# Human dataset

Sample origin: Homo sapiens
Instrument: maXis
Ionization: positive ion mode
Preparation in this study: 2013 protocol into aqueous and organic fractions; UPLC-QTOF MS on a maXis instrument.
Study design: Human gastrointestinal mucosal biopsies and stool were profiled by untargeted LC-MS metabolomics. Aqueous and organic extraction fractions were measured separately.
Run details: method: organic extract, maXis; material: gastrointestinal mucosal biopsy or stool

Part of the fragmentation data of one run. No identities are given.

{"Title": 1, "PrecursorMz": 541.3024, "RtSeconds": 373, "mz": [104.103, 105.107, 146.976, 162.939, 184.066, 321.191, 339.203, 339.273, 340.277, 441.217, 475.190, 485.240, 486.241, 504.255, 504.319, 505.325, 511.770, 512.266, 541.303], "intensity": [34, 3, 20, 5, 7, 2, 4, 23, 5, 3, 6, 100, 10, 3, 13, 3, 2, 3, 4]}

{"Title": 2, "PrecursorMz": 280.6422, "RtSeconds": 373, "mz": [52.979, 104.104, 112.986, 118.917, 124.996, 130.020, 130.997, 133.063, 133.096, 136.925, 138.139, 139.024, 140.917, 151.096, 154.935, 162.939, 163.009, 166.057, 167.035, 171.027, 172.945, 175.942, 179.030, 180.950, 184.067, 185.070, 190.956, 192.949, 198.959, 208.006, 210.958, 216.969, 228.968], "intensity": [7, 36, 44, 36, 19, 13, 9, 7, 6, 91, 6, 11, 9, 7, 37, 43, 9, 13, 8, 6, 18, 8, 7, 22, 100, 6, 11, 15, 13, 7, 9, 9, 23]}

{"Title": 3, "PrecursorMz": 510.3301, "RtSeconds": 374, "mz": [104.104, 124.995, 184.066, 185.070, 186.070, 258.097, 327.273, 492.322, 510.331], "intensity": [16, 4, 100, 6, 2, 3, 4, 5, 14]}

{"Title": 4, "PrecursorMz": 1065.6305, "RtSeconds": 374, "mz": [104.103, 105.106, 146.978, 168.062, 183.127, 184.066, 184.108, 339.279, 473.202, 473.885, 485.241, 485.318, 486.244, 487.250, 504.321, 522.328, 523.330, 524.333, 530.106, 536.345, 537.345, 541.810, 544.308, 545.313, 545.393, 545.508, 545.548, 546.322, 625.485, 626.418, 670.123, 673.439, 682.327, 808.536, 1063.139, 1065.629], "intensity": [37, 3, 6, 3, 3, 15, 3, 6, 3, 3, 35, 3, 13, 3, 4, 27, 7, 5, 3, 5, 3, 3, 100, 25, 3, 3, 3, 13, 3, 3, 4, 4, 3, 3, 3, 13]}

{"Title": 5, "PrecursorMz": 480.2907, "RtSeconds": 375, "mz": [98.982, 104.104, 107.082, 109.098, 123.113, 124.012, 124.997, 135.113, 149.129, 155.005, 181.020, 184.068, 216.055, 240.092, 265.242, 308.284, 309.286, 339.277, 340.280, 341.283], "intensity": [2, 2, 2, 4, 2, 2, 4, 4, 2, 7, 2, 6, 4, 2, 4, 19, 5, 100, 23, 3]}

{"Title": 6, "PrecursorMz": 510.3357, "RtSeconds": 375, "mz": [104.104, 124.996, 166.058, 184.067, 185.070, 258.100, 327.276, 339.275, 492.324, 493.328, 510.334], "intensity": [23, 8, 3, 100, 6, 4, 7, 3, 6, 3, 22]}

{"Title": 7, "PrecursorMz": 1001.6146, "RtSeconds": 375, "mz": [104.105, 124.996, 129.098, 155.008, 161.178, 163.076, 183.083, 184.067, 264.231, 289.706, 339.278, 347.978, 365.291, 379.058, 385.432, 393.213, 466.328, 480.285, 480.320, 485.234, 486.241, 499.306, 504.324, 505.334, 510.330, 522.334, 523.339, 524.332, 527.146, 544.313, 545.312, 560.295, 705.075, 743.350, 770.159, 836.011], "intensity": [22, 3, 4, 5, 3, 4, 4, 32, 3, 3, 4, 3, 5, 3, 3, 3, 3, 5, 6, 5, 3, 3, 9, 4, 6, 100, 48, 8, 3, 6, 3, 3, 4, 4, 3, 3]}

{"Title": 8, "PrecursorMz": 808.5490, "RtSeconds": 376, "mz": [97.101, 104.110, 123.092, 133.887, 137.129, 146.977, 166.070, 175.144, 183.145, 184.068, 185.072, 207.991, 267.258, 361.265, 421.153, 462.270, 465.218, 470.564, 504.313, 505.336, 517.248, 522.338, 581.299, 603.509, 603.665, 604.545, 605.511, 625.491, 626.490, 627.507, 664.261, 749.477, 750.487, 751.482, 806.517, 808.547], "intensity": [3, 7, 3, 3, 4, 25, 3, 3, 3, 100, 4, 6, 3, 5, 4, 4, 5, 6, 5, 3, 3, 4, 3, 13, 3, 4, 4, 17, 9, 3, 3, 15, 10, 4, 3, 25]}

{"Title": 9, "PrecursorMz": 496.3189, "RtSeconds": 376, "mz": [104.104, 105.108, 124.996, 137.054, 184.067, 185.070, 186.073, 258.100, 271.971, 290.924, 292.291, 313.261, 335.149, 337.189, 479.312, 493.284, 496.319], "intensity": [17, 3, 11, 3, 100, 5, 4, 3, 2, 2, 2, 8, 2, 2, 2, 2, 14]}

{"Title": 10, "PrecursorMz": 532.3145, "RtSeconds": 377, "mz": [63.995, 95.084, 104.104, 105.109, 123.123, 146.975, 147.979, 158.034, 163.012, 176.985, 177.100, 182.981, 184.067, 194.991, 200.186, 215.135, 259.131, 281.149, 282.126, 313.319, 327.274, 327.335, 337.192, 339.268, 343.140, 371.231, 372.384, 389.287, 391.310, 473.242, 474.245, 474.352, 504.324, 506.328, 530.316, 532.318], "intensity": [10, 7, 35, 15, 7, 16, 7, 8, 7, 11, 7, 8, 23, 11, 8, 10, 7, 8, 8, 8, 9, 10, 10, 9, 7, 8, 10, 12, 7, 100, 24, 10, 9, 11, 8, 21]}

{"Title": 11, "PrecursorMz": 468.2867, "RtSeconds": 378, "mz": [98.981, 155.004, 173.013, 216.054, 253.241, 296.281, 297.284, 327.274, 328.277, 329.280], "intensity": [5, 7, 4, 3, 4, 19, 3, 100, 17, 3]}

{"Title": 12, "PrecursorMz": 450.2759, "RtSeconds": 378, "mz": [71.049, 94.987, 95.080, 96.085, 105.065, 107.081, 109.096, 110.101, 112.996, 121.097, 123.113, 133.065, 133.095, 135.109, 137.091, 137.126, 141.120, 147.109, 148.112, 149.130, 153.120, 161.127, 163.139, 169.019, 169.047, 170.023, 187.028, 189.158, 191.136, 245.218, 263.227, 313.256, 337.259, 337.310, 338.262, 338.320], "intensity": [3, 4, 6, 3, 4, 10, 5, 3, 100, 7, 6, 4, 6, 5, 3, 3, 7, 5, 4, 3, 3, 9, 4, 98, 3, 9, 17, 3, 6, 6, 8, 4, 77, 3, 27, 4]}

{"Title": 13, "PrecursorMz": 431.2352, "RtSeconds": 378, "mz": [68.030, 88.084, 90.010, 107.973, 112.995, 119.080, 123.080, 133.062, 134.102, 135.075, 136.925, 169.018, 170.043, 184.065, 191.135, 191.174, 204.928, 207.160, 211.014, 215.035, 225.999, 228.964, 234.082, 239.040, 239.239, 240.085, 267.064, 271.107, 279.002, 281.141, 288.129, 331.156, 331.206, 337.009, 341.128, 371.142], "intensity": [8, 8, 8, 7, 80, 7, 7, 16, 7, 6, 7, 100, 8, 12, 35, 8, 8, 8, 7, 7, 7, 7, 7, 8, 7, 9, 9, 7, 8, 7, 7, 7, 7, 7, 11, 15]}

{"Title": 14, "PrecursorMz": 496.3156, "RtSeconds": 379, "mz": [104.103, 124.996, 140.065, 156.955, 163.008, 166.053, 184.065, 185.069, 186.074, 258.102, 313.260, 478.310, 493.284, 496.316], "intensity": [30, 8, 3, 3, 2, 2, 100, 5, 2, 2, 5, 7, 5, 12]}

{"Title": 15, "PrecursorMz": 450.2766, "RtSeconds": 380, "mz": [91.053, 95.082, 107.081, 109.099, 112.996, 119.079, 123.114, 137.127, 149.128, 151.007, 151.108, 151.149, 161.126, 163.141, 165.157, 169.020, 170.023, 175.142, 184.064, 187.030, 203.171, 207.169, 261.214, 263.225, 264.231, 271.104, 313.259, 313.287, 319.247, 337.258, 338.261, 339.265, 371.150, 392.974, 448.269, 450.272], "intensity": [5, 6, 3, 8, 82, 5, 6, 4, 3, 4, 4, 5, 3, 6, 3, 100, 4, 9, 7, 9, 7, 3, 4, 6, 6, 4, 3, 3, 3, 64, 18, 8, 3, 3, 3, 3]}

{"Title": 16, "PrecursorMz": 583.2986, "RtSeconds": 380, "mz": [96.094, 98.981, 104.107, 107.048, 109.099, 110.993, 123.115, 137.086, 155.005, 156.013, 158.033, 184.066, 185.070, 198.190, 217.151, 236.974, 243.014, 244.052, 267.260, 275.155, 295.943, 313.204, 317.046, 319.173, 320.192, 327.270, 341.290, 376.661, 422.256, 464.355, 477.202, 505.321, 506.412, 522.348, 538.328, 539.176], "intensity": [6, 13, 11, 6, 9, 6, 6, 5, 100, 9, 6, 23, 7, 5, 5, 6, 6, 5, 11, 6, 5, 7, 11, 8, 6, 7, 46, 7, 9, 5, 6, 6, 6, 6, 5, 5]}

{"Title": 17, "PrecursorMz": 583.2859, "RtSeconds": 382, "mz": [95.082, 98.979, 104.103, 109.096, 127.032, 130.956, 135.110, 138.128, 141.158, 146.050, 151.146, 155.001, 155.063, 156.006, 173.012, 179.167, 184.062, 185.177, 190.108, 243.011, 244.010, 249.238, 267.251, 268.255, 317.043, 339.299, 341.283, 342.285, 348.918, 389.918, 411.284, 421.240, 421.347, 429.291, 430.298, 510.318], "intensity": [5, 18, 6, 11, 4, 2, 2, 3, 3, 2, 3, 100, 3, 3, 4, 2, 10, 3, 3, 3, 2, 4, 17, 3, 7, 3, 39, 14, 3, 3, 4, 8, 2, 8, 3, 3]}

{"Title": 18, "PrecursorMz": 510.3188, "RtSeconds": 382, "mz": [104.101, 124.992, 166.051, 184.061, 185.063, 258.092, 327.265, 492.309, 508.339, 510.317], "intensity": [27, 10, 3, 100, 6, 2, 4, 4, 4, 13]}

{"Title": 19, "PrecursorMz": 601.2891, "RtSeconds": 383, "mz": [98.978, 155.001, 173.009, 261.018, 267.250, 335.048, 341.280, 342.283, 343.285, 421.240], "intensity": [6, 16, 3, 4, 4, 4, 100, 24, 3, 3]}

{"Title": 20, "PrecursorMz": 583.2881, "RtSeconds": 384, "mz": [95.082, 98.980, 109.026, 109.096, 123.113, 137.126, 155.002, 156.005, 165.156, 179.168, 184.065, 185.063, 243.014, 249.242, 267.252, 268.255, 285.270, 317.046, 341.285, 342.289, 343.292, 421.245, 429.289, 565.280], "intensity": [3, 14, 3, 4, 2, 4, 100, 5, 3, 2, 8, 2, 5, 3, 7, 3, 2, 6, 31, 10, 2, 4, 5, 2]}

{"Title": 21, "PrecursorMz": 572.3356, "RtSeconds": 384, "mz": [104.102, 124.994, 166.056, 184.063, 185.066, 258.093, 554.324, 572.334], "intensity": [23, 6, 3, 100, 7, 4, 4, 20]}

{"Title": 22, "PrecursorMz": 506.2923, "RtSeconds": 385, "mz": [95.082, 98.981, 104.103, 105.105, 109.097, 121.095, 123.108, 124.993, 135.111, 142.019, 154.932, 155.000, 166.051, 173.011, 173.127, 181.113, 183.055, 184.063, 185.065, 189.156, 198.042, 216.054, 236.188, 240.085, 248.154, 274.251, 291.249, 334.290, 335.290, 347.273, 365.282, 366.285, 488.290, 492.310, 501.195, 504.341], "intensity": [7, 5, 51, 7, 8, 7, 5, 16, 10, 6, 6, 11, 5, 8, 5, 4, 5, 100, 5, 4, 7, 16, 5, 5, 4, 5, 14, 21, 6, 6, 100, 25, 4, 10, 5, 5]}

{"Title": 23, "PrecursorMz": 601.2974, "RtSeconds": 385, "mz": [95.081, 98.980, 155.002, 173.011, 261.021, 267.253, 317.042, 335.052, 341.284, 342.287, 343.293, 421.244], "intensity": [2, 6, 16, 4, 5, 3, 5, 3, 100, 27, 2, 3]}

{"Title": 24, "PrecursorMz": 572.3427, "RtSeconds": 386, "mz": [104.103, 124.996, 166.055, 184.066, 185.069, 258.099, 554.332, 572.343], "intensity": [21, 6, 3, 100, 8, 3, 5, 16]}

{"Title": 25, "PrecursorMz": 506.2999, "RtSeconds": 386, "mz": [104.104, 105.934, 107.082, 109.097, 124.995, 131.076, 142.017, 148.113, 153.123, 155.002, 163.067, 166.057, 173.012, 177.153, 181.018, 184.066, 185.067, 185.089, 198.044, 203.179, 216.056, 240.088, 241.090, 284.151, 291.255, 292.282, 334.292, 347.279, 361.179, 365.288, 365.346, 366.291, 368.258, 397.739, 441.182, 483.208], "intensity": [75, 5, 7, 11, 33, 5, 5, 5, 11, 9, 5, 11, 6, 7, 23, 96, 7, 5, 6, 5, 7, 22, 5, 5, 11, 5, 26, 6, 5, 100, 5, 17, 8, 5, 6, 6]}

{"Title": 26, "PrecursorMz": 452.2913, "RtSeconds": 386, "mz": [111.112, 155.005, 169.018, 280.287, 281.290, 282.292, 298.297, 299.302, 378.258, 434.279, 452.292], "intensity": [3, 5, 4, 100, 24, 2, 23, 12, 8, 7, 13]}

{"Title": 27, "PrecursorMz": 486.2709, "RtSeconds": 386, "mz": [119.088, 119.106, 125.090, 133.080, 134.060, 135.080, 153.126, 154.937, 163.105, 164.925, 172.955, 176.985, 177.165, 179.094, 187.130, 187.974, 193.954, 197.125, 204.169, 207.134, 213.083, 224.973, 237.065, 259.164, 306.901, 307.100, 313.259, 337.192, 348.101, 351.171, 361.175, 388.180, 426.223, 443.231, 444.232, 486.270], "intensity": [10, 11, 11, 10, 9, 10, 11, 10, 10, 13, 11, 37, 10, 10, 11, 10, 11, 10, 10, 9, 10, 11, 10, 10, 11, 11, 14, 9, 11, 9, 9, 11, 10, 100, 27, 11]}

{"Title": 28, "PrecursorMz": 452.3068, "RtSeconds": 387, "mz": [98.985, 155.008, 280.296, 281.299, 282.305, 298.306, 299.308, 313.268, 378.270, 379.273, 434.295, 435.301, 452.306], "intensity": [3, 9, 100, 23, 3, 25, 6, 2, 6, 2, 4, 3, 9]}

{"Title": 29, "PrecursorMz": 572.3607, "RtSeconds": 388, "mz": [104.106, 105.109, 123.117, 125.097, 146.982, 150.138, 159.009, 183.069, 184.071, 188.010, 250.224, 273.168, 280.147, 283.225, 285.063, 300.114, 312.206, 317.663, 325.912, 338.167, 341.308, 365.298, 366.300, 387.289, 426.321, 429.381, 486.041, 506.342, 510.848, 511.270, 511.356, 512.276, 512.365, 513.272, 570.339, 572.354], "intensity": [37, 4, 5, 4, 24, 4, 4, 4, 32, 4, 4, 4, 4, 7, 4, 4, 5, 4, 4, 4, 6, 13, 4, 4, 4, 4, 6, 5, 5, 100, 4, 34, 5, 9, 16, 5]}

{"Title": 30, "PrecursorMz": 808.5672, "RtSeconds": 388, "mz": [93.068, 104.106, 138.995, 140.065, 146.981, 152.822, 157.100, 183.868, 184.072, 185.073, 191.069, 207.209, 221.132, 228.939, 234.089, 243.172, 247.240, 264.261, 277.982, 370.142, 449.354, 506.357, 512.727, 524.295, 569.340, 603.521, 604.528, 605.532, 617.782, 625.507, 626.509, 631.433, 749.494, 750.498, 789.175, 808.569], "intensity": [3, 4, 3, 3, 23, 3, 3, 3, 100, 8, 3, 3, 3, 3, 3, 3, 3, 3, 3, 3, 3, 4, 3, 3, 3, 9, 6, 4, 3, 11, 7, 3, 18, 8, 3, 22]}

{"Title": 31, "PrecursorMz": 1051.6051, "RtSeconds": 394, "mz": [106.050, 155.010, 173.021, 260.051, 267.266, 341.302, 342.305, 343.305, 354.296, 355.297, 421.266, 422.270, 508.297, 509.300, 526.307, 527.311, 528.313], "intensity": [10, 11, 3, 7, 4, 100, 25, 3, 9, 3, 38, 7, 26, 7, 50, 15, 3]}

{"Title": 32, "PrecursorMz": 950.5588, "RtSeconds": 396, "mz": [106.050, 155.009, 173.020, 184.071, 242.040, 260.050, 267.266, 341.301, 342.304, 343.309, 354.297, 355.300, 421.266, 422.269, 508.295, 509.301, 526.306, 527.309, 528.313], "intensity": [7, 11, 3, 4, 3, 7, 4, 100, 20, 5, 14, 3, 29, 9, 18, 5, 24, 8, 3]}

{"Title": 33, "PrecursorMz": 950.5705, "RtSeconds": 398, "mz": [106.052, 155.011, 173.021, 184.075, 185.076, 186.017, 242.046, 260.058, 267.270, 268.270, 341.238, 341.306, 342.309, 343.311, 344.312, 354.300, 355.304, 421.271, 422.280, 423.277, 508.303, 508.364, 509.304, 510.302, 522.353, 524.371, 525.375, 526.314, 527.316, 528.312, 787.599, 948.600], "intensity": [9, 25, 11, 39, 6, 4, 2, 7, 7, 2, 3, 100, 25, 2, 2, 15, 3, 32, 6, 2, 15, 2, 3, 3, 4, 15, 11, 24, 8, 2, 2, 3]}

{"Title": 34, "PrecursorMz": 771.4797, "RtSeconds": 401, "mz": [95.091, 107.083, 108.869, 117.065, 126.071, 137.128, 159.093, 167.145, 171.113, 173.045, 184.072, 185.073, 192.114, 264.269, 283.015, 319.980, 337.260, 339.296, 341.305, 342.158, 375.255, 411.691, 419.177, 506.350, 521.532, 529.305, 603.535, 621.662, 627.528, 628.527, 629.546, 630.549, 645.244, 661.656, 735.062, 771.478], "intensity": [2, 2, 2, 2, 2, 2, 2, 2, 2, 2, 39, 3, 2, 2, 2, 2, 2, 2, 3, 2, 2, 2, 5, 2, 2, 2, 2, 2, 7, 4, 3, 3, 2, 2, 2, 100]}

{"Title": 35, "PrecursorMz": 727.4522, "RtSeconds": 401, "mz": [152.057, 154.098, 158.114, 169.096, 179.106, 184.072, 190.075, 195.095, 204.942, 215.087, 229.115, 249.216, 253.102, 271.154, 280.263, 287.099, 320.197, 337.275, 339.284, 341.303, 342.085, 360.080, 364.259, 392.288, 421.227, 432.174, 435.192, 455.154, 464.124, 489.140, 526.373, 589.507, 593.283, 599.506, 604.539, 727.452], "intensity": [1, 1, 1, 1, 1, 4, 1, 1, 1, 1, 1, 1, 1, 2, 1, 1, 1, 2, 3, 2, 1, 1, 2, 2, 1, 1, 1, 1, 1, 1, 1, 1, 1, 1, 1, 100]}

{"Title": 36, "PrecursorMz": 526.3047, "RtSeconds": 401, "mz": [98.985, 104.106, 106.049, 123.115, 124.999, 137.132, 155.008, 173.019, 184.071, 185.073, 186.016, 267.267, 308.287, 341.299, 342.303, 343.305, 354.294, 355.297, 421.262], "intensity": [8, 2, 3, 3, 4, 2, 21, 11, 67, 5, 2, 3, 2, 100, 22, 3, 12, 3, 3]}

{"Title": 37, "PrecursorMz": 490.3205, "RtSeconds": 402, "mz": [95.084, 97.066, 98.116, 98.984, 107.085, 119.086, 121.101, 124.114, 136.014, 137.129, 142.025, 147.113, 149.131, 151.145, 161.129, 168.178, 175.147, 184.074, 187.145, 231.064, 248.231, 262.246, 263.259, 310.190, 318.310, 319.316, 336.320, 336.364, 337.327, 338.330, 384.395, 416.283, 472.310, 473.317, 478.333, 490.319], "intensity": [9, 7, 7, 13, 7, 6, 12, 6, 6, 9, 11, 9, 6, 9, 14, 6, 6, 6, 6, 6, 9, 9, 6, 6, 100, 26, 43, 6, 10, 8, 6, 17, 9, 7, 7, 29]}

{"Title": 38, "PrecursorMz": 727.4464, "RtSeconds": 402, "mz": [94.075, 110.074, 132.079, 135.119, 141.164, 155.014, 163.141, 177.139, 184.072, 185.073, 195.135, 243.119, 247.194, 248.209, 253.172, 279.260, 291.234, 293.223, 337.196, 337.272, 339.284, 339.352, 341.304, 347.163, 350.199, 353.170, 390.264, 419.172, 435.186, 455.152, 478.316, 500.463, 589.513, 605.786, 643.210, 727.446], "intensity": [1, 1, 1, 1, 1, 1, 1, 1, 2, 2, 1, 1, 1, 2, 1, 1, 2, 1, 1, 2, 3, 1, 2, 1, 2, 1, 1, 1, 2, 2, 2, 1, 1, 1, 1, 100]}

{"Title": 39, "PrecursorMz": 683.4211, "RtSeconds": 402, "mz": [104.112, 121.103, 171.060, 174.026, 184.073, 199.094, 206.829, 230.113, 231.142, 248.205, 259.086, 261.954, 265.178, 273.161, 284.010, 291.241, 295.264, 303.262, 331.180, 342.273, 342.302, 394.133, 447.115, 458.702, 462.293, 465.251, 478.237, 505.215, 507.733, 563.099, 593.384, 597.316, 598.790, 622.019, 663.451, 683.420], "intensity": [1, 1, 2, 1, 3, 1, 1, 2, 1, 2, 1, 1, 1, 1, 1, 1, 1, 1, 1, 1, 2, 1, 1, 1, 1, 1, 1, 1, 1, 1, 1, 3, 1, 1, 1, 100]}

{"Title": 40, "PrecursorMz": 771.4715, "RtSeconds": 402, "mz": [64.996, 104.109, 124.997, 133.086, 148.026, 162.132, 171.117, 176.996, 177.165, 184.071, 215.088, 227.085, 248.210, 319.210, 327.311, 330.267, 335.074, 336.323, 339.284, 341.300, 351.133, 361.217, 390.196, 435.179, 464.219, 464.311, 498.731, 603.533, 627.519, 628.523, 629.541, 630.540, 665.132, 768.509, 769.542, 771.471], "intensity": [2, 2, 3, 2, 2, 2, 2, 2, 2, 46, 2, 3, 2, 2, 2, 3, 2, 2, 3, 12, 3, 2, 2, 3, 2, 3, 2, 3, 7, 5, 12, 2, 2, 3, 2, 100]}
